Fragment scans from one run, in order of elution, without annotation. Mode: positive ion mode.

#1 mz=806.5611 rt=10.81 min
86.0942[33] 146.9808[60] 184.0728[1000] 216.0982[24] 335.2222[30] 345.2448[25] 347.8164[24] 390.7408[29] 424.3021[25] 623.4780[36]
623.5126[45] 624.5114[30] 745.4908[40] 747.4960[65] 748.4886[39] 803.4067[25] 804.5459[82] 806.5684[395]

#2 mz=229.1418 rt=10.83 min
160.0084[70] 187.9858[85] 189.1189[70] 190.1211[103] 229.1386[1000]

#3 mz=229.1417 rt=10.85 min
107.0585[90] 108.9728[42] 169.0567[40] 184.8902[54] 189.1247[85] 199.1091[113] 211.1307[73] 225.8852[56] 229.1413[1000]

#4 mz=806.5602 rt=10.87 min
117.0713[24] 124.9989[38] 146.9822[36] 184.0724[1000] 185.0763[29] 240.0681[26] 240.0965[21] 256.2311[23] 623.4952[31] 745.4777[31]
747.4965[83] 748.5021[32] 780.5456[36] 784.1912[32] 802.5602[38] 803.6033[27] 804.5469[41] 806.5636[388]

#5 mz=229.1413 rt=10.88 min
82.9421[61] 109.0499[90] 119.9737[68] 162.1016[79] 181.9699[140] 186.9816[54] 204.9647[111] 212.1942[93] 229.1402[1000]

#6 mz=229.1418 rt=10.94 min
108.0306[75] 145.0289[72] 145.9533[33] 165.9655[64] 170.0242[61] 189.1218[69] 211.1257[66] 212.1157[58] 229.1405[1000]

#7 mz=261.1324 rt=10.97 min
90.9740[56] 133.0613[77] 150.0914[74] 158.9676[77] 191.1126[53] 216.0587[85] 227.9720[66] 233.9019[48] 261.1349[1000]

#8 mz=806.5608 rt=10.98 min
124.9987[29] 146.9826[90] 184.0732[1000] 184.8874[47] 185.0766[48] 530.7610[25] 537.3364[26] 550.3312[30] 623.5397[25] 624.5072[26]
661.4709[39] 747.4876[33] 748.4838[23] 802.5644[26] 803.5772[27] 804.5092[26] 804.5632[55] 806.5627[251]

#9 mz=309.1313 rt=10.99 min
80.9505[133] 82.9422[116] 106.9509[80] 166.0486[98] 184.8907[164] 233.0938[53] 242.8047[107] 242.8480[89] 249.1138[124] 274.0589[102]
274.0931[62] 292.1395[93] 306.8782[89] 309.1306[1000]

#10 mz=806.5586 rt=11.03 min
125.0012[57] 146.9811[34] 184.0736[1000] 185.0763[42] 222.0935[32] 342.1345[39] 342.7913[35] 621.4424[52] 623.4963[49] 627.5273[27]
661.4788[30] 666.5767[27] 747.4912[43] 748.5022[40] 802.5826[32] 803.6085[59] 804.5687[82] 806.5583[345]

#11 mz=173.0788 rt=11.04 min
113.0714[66] 130.0571[159] 173.0782[1000]

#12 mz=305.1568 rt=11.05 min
82.9364[546] 91.0336[750] 101.0706[546] 107.9672[432] 184.8851[432] 197.0388[432] 212.2329[1000] 213.0548[477] 218.1473[432] 236.9163[318]
249.0962[455] 262.8971[500] 270.8658[523] 280.8383[455]

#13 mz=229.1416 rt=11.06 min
121.9712[78] 147.0806[121] 155.8688[62] 163.9666[75] 184.8783[127] 186.9892[111] 189.0984[55] 200.9741[55] 229.1402[1000]

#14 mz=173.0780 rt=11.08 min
113.9412[69] 130.0622[78] 145.0755[69] 151.9411[54] 157.0818[59] 173.0778[1000]

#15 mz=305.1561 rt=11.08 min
80.9474[250] 82.9448[167] 212.2422[229] 222.0862[141] 255.1201[94] 264.0377[109] 269.8304[141] 303.0857[167] 303.1379[437] 303.1711[240]
305.1606[1000]

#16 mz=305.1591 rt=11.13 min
80.9498[103] 157.0398[97] 163.9064[75] 212.1160[45] 213.2443[59] 235.1374[106] 261.8905[67] 262.1361[67] 269.8664[59] 287.1388[47]
303.1526[142] 303.2388[61] 305.1570[1000]

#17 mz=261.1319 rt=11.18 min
80.9453[69] 145.0790[48] 176.1111[38] 228.8715[67] 228.8952[55] 261.1301[1000]

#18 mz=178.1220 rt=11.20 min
91.0548[118] 119.0464[84] 151.1003[113] 153.9404[80] 156.1004[97] 160.1107[101] 171.9490[50] 178.1239[1000]

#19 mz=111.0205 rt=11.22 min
79.0009[242] 88.0042[833] 97.0071[1000] 97.0951[121] 98.0138[341] 106.0163[902]

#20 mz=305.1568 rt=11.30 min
80.9447[53] 99.1181[77] 138.9084[67] 185.8850[70] 195.0879[74] 196.9710[39] 200.8678[77] 212.2335[63] 245.1475[105] 262.8242[63]
281.9001[81] 285.8088[95] 302.9717[39] 303.0729[105] 303.1346[147] 303.1781[74] 305.1574[1000]

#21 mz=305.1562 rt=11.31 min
82.9443[95] 89.0417[120] 169.0797[75] 181.0107[137] 190.8770[66] 212.2404[83] 215.8914[71] 222.9757[75] 261.1298[116] 262.1465[83]
263.0172[129] 303.1138[54] 303.1435[91] 305.1549[1000]

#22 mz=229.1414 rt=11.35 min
85.0647[81] 107.0575[84] 112.0526[75] 141.9824[66] 145.9262[66] 149.0682[69] 156.9791[75] 164.9690[57] 165.9556[60] 186.9549[60]
211.1160[66] 229.1427[1000]

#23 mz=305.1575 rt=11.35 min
80.9490[83] 91.0535[103] 107.9662[55] 162.0421[114] 212.2366[148] 216.9020[79] 222.8605[114] 245.0989[69] 263.8802[65] 298.8744[72]
305.1573[1000]

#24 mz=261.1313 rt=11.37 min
191.0332[51] 202.1219[42] 226.9043[56] 233.8989[70] 241.8855[44] 261.1302[1000]

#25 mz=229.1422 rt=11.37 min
131.0643[63] 139.9826[81] 146.0704[57] 163.9673[54] 174.1034[48] 177.9568[78] 181.9782[84] 184.8871[146] 188.9795[72] 200.9712[54]
218.0465[161] 229.1413[1000]

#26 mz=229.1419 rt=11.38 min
80.9531[53] 116.0713[56] 131.0758[91] 136.9445[56] 162.9955[59] 171.0620[64] 174.0998[61] 182.8948[61] 187.0551[37] 189.1109[144]
204.9561[35] 212.1252[59] 220.1593[43] 229.1421[1000]

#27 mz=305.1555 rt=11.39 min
80.9486[115] 110.0934[32] 138.9063[129] 151.0109[66] 190.9021[46] 212.2326[123] 213.2226[63] 236.9906[86] 244.9809[60] 248.1072[92]
261.0931[63] 262.8406[34] 282.8367[66] 288.1443[69] 303.1451[112] 305.1580[1000]

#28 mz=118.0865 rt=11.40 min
105.5221[65] 118.0868[1000]

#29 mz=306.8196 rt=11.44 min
80.9479[334] 91.0559[124] 140.8984[127] 158.9604[57] 164.8990[57] 212.2438[87] 227.8915[50] 251.9062[74] 267.1559[60] 268.9836[87]
273.2629[70] 305.1585[1000] 305.2438[67] 305.2799[57] 305.3101[114]

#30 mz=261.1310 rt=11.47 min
157.0837[54] 173.0385[50] 184.8895[58] 195.9662[54] 201.1373[46] 203.0591[40] 215.9009[32] 233.8557[30] 245.0673[60] 256.8917[48]
259.0972[58] 261.1295[1000]

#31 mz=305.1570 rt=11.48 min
90.9735[107] 124.0841[57] 135.9257[60] 137.1104[103] 141.1649[93] 177.0104[87] 181.9180[87] 212.2408[137] 228.0822[80] 249.0086[70]
262.8368[43] 264.1443[80] 285.8123[87] 286.1571[50] 289.1272[60] 298.9208[63] 303.1420[203] 305.1556[1000]

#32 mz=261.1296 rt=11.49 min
80.9484[110] 147.1205[65] 216.0579[45] 220.8647[47] 229.1005[45] 259.2497[27] 261.1313[1000]

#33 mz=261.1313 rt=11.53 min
80.9453[37] 90.9768[91] 138.0352[65] 139.9203[55] 177.1258[89] 180.8708[57] 189.0982[55] 200.0392[47] 215.8903[28] 216.1594[59]
219.1704[28] 227.0575[59] 244.1268[41] 251.9102[43] 259.1189[41] 261.1313[1000]

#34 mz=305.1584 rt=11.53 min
80.9484[116] 138.9047[113] 149.9635[41] 164.8823[96] 173.0488[43] 184.8888[55] 208.8780[61] 212.2447[191] 212.8872[72] 228.8955[32]
275.0890[55] 286.1348[55] 303.1132[64] 303.1458[188] 303.1736[52] 305.1563[1000]

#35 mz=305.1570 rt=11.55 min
80.9471[180] 91.0559[132] 107.9648[88] 178.1252[154] 203.9144[125] 212.2384[81] 220.0884[62] 227.2008[88] 237.9125[88] 245.1610[85]
247.1212[44] 257.1460[77] 260.1711[44] 262.8295[103] 263.1031[74] 303.1345[173] 303.2314[85] 305.1574[1000]

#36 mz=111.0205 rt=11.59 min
88.0029[411] 90.9968[62] 97.0105[1000] 98.0049[201] 100.0142[196] 106.0135[689] 106.0870[67]

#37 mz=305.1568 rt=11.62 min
80.9493[330] 91.0555[118] 138.9038[131] 147.1234[49] 148.9355[65] 190.8956[75] 196.9616[59] 201.1529[69] 212.2344[199] 247.0955[52]
280.8925[118] 302.1615[82] 302.2581[75] 303.1380[98] 303.1815[46] 305.1541[1000]

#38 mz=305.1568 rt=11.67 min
80.9231[108] 80.9492[68] 82.9455[90] 90.9740[61] 138.9058[68] 157.0737[97] 183.0647[72] 185.8817[111] 212.2401[176] 224.9672[65]
238.8812[97] 241.9765[115] 262.8201[65] 294.9138[65] 295.8951[68] 303.1399[305] 305.1547[1000]

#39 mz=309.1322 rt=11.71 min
80.9478[299] 82.9476[112] 90.9802[103] 138.9075[65] 140.9043[122] 170.9573[75] 175.0873[100] 179.9760[84] 182.8916[56] 184.8877[187]
228.1651[75] 241.9070[56] 294.1017[90] 307.1611[59] 307.2164[53] 309.1292[1000]

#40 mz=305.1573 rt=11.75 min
80.9445[74] 82.9447[113] 91.0550[97] 133.0719[105] 190.8979[101] 192.0831[128] 212.2374[315] 227.0736[113] 238.9090[47] 239.1113[101]
252.9025[66] 262.8907[66] 264.8376[86] 303.1416[315] 305.1551[1000]

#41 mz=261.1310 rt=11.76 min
80.9482[51] 120.0432[63] 171.0285[88] 189.0800[76] 201.0939[73] 202.8820[63] 204.1786[51] 216.1732[56] 219.1270[116] 220.8708[43]
228.8753[66] 245.1275[53] 261.1282[1000]

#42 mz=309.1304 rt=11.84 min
80.9478[156] 82.9471[60] 101.0721[71] 115.9628[74] 126.0558[102] 138.9105[117] 140.9024[237] 171.0927[85] 184.8872[49] 206.1010[74]
207.1003[113] 235.8979[78] 242.8533[57] 262.8608[92] 309.1287[1000]

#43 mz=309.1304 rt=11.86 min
77.0439[143] 80.9446[325] 82.9436[110] 138.9072[122] 139.0368[97] 140.9040[110] 152.0671[93] 179.0293[114] 213.1008[76] 251.1252[89]
266.1151[105] 267.0631[89] 305.0097[122] 307.1319[89] 309.1287[1000]

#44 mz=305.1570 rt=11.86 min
80.9473[65] 91.0469[68] 138.9086[65] 163.9080[95] 171.9945[76] 201.0847[49] 208.9283[90] 212.2353[253] 238.1017[63] 243.0899[55]
243.7511[84] 264.8333[55] 303.1455[204] 305.1553[1000]

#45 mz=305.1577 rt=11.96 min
80.9471[250] 82.0218[51] 90.9691[55] 91.0532[60] 138.9067[77] 147.0577[60] 164.9950[70] 186.9948[80] 212.2360[195] 226.0651[36]
262.8360[70] 303.1452[101] 303.2143[46] 305.1584[1000]

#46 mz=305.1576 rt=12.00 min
80.9481[336] 184.8788[73] 212.2353[63] 236.9919[63] 238.9188[129] 249.1571[98] 303.1412[108] 305.1583[1000]

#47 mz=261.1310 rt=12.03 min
80.9487[126] 90.9806[64] 116.9720[57] 126.0859[62] 129.0414[85] 175.1224[82] 179.0832[90] 184.8840[41] 192.1355[57] 204.1105[59]
207.1567[54] 222.9991[51] 227.0301[77] 228.8807[75] 231.8653[57] 251.9082[39] 259.1129[41] 261.1297[1000]

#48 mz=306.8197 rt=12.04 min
80.9459[47] 82.9396[47] 96.9231[62] 138.9057[52] 140.8696[52] 140.9025[62] 168.0359[52] 183.0909[64] 213.2412[95] 214.0654[62]
224.1322[69] 229.1234[45] 233.1146[50] 258.1331[69] 269.8203[50] 305.1568[1000] 305.2530[50] 305.3011[135]

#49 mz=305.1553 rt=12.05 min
80.9474[254] 92.0578[102] 101.0690[81] 123.0494[95] 138.9069[92] 157.1200[78] 175.9826[78] 184.8850[95] 212.2382[106] 213.2409[110]
289.1000[85] 295.9069[92] 303.1426[163] 303.2812[81] 305.1533[1000]

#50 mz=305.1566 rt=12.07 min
80.9319[73] 80.9460[81] 91.0534[77] 151.0122[108] 166.0500[62] 167.0412[46] 208.8674[100] 212.2370[328] 213.0554[69] 213.2404[120]
226.8972[100] 247.2006[97] 262.8390[193] 283.8150[93] 303.1428[336] 303.1902[97] 305.1610[1000]

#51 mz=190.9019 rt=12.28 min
84.0487[600] 103.9936[320] 104.9923[466] 107.0601[387] 110.0607[293] 119.0530[440] 125.0738[1000] 132.9917[267] 144.9825[307] 147.0012[400]
149.0976[320] 190.9049[267]

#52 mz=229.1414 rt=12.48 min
119.9746[87] 143.9892[34] 144.0770[49] 147.9453[30] 155.9565[42] 173.0825[38] 180.9163[32] 182.9027[44] 189.0889[47] 206.9247[27]
211.1297[85] 212.1179[55] 229.1423[1000]

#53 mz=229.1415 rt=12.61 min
91.9704[40] 129.9669[46] 164.9661[43] 173.9751[46] 181.9750[24] 182.9740[29] 186.9826[80] 189.1136[35] 229.1429[1000]

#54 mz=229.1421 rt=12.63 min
108.0443[70] 118.9659[130] 131.0634[78] 141.9875[44] 142.9904[49] 163.9655[86] 166.9687[88] 172.0828[62] 174.1015[57] 184.8926[49]
186.9748[62] 197.0627[65] 211.1265[47] 229.1400[1000]

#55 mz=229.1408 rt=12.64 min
82.9429[23] 84.0811[44] 119.9734[103] 120.9747[33] 139.9863[22] 141.9762[22] 147.9498[28] 173.0827[32] 181.9709[65] 184.8990[41]
188.9035[33] 189.1177[32] 190.1009[41] 202.9078[35] 212.1295[42] 226.9146[33] 229.1408[1000]

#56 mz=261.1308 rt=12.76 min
90.9596[33] 90.9728[28] 190.1429[48] 191.1007[26] 194.0096[21] 202.1815[40] 205.1252[25] 219.0168[49] 233.8993[43] 234.8982[28]
261.1306[1000]

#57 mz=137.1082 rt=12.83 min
80.9488[96] 107.0595[130] 117.9621[78] 119.9580[82] 122.0863[126] 123.0767[72] 137.1084[1000]

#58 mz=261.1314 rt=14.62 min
80.9475[33] 90.9750[39] 145.1005[47] 161.0949[64] 176.1061[45] 179.1102[43] 180.9989[25] 206.1080[41] 259.1036[37] 259.1901[53]
261.1309[1000]

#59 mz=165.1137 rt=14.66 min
83.0581[58] 124.0843[251] 124.1159[47] 125.0833[192] 141.0594[38] 148.0861[207] 149.0771[152] 165.1144[1000]

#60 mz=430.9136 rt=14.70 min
90.9755[171] 145.0534[45] 158.9605[165] 163.0164[136] 164.9819[45] 179.0655[45] 181.1263[44] 184.0722[174] 187.1667[65] 190.9940[58]
194.9346[56] 197.0013[65] 226.9513[1000] 228.9570[89] 260.9019[74] 362.9273[91] 363.9333[51] 380.2719[51]

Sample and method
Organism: Mus musculus
Acquired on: Bruker impact HD (Q-TOF)
Run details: time: embryonic day 15.5
Dataset: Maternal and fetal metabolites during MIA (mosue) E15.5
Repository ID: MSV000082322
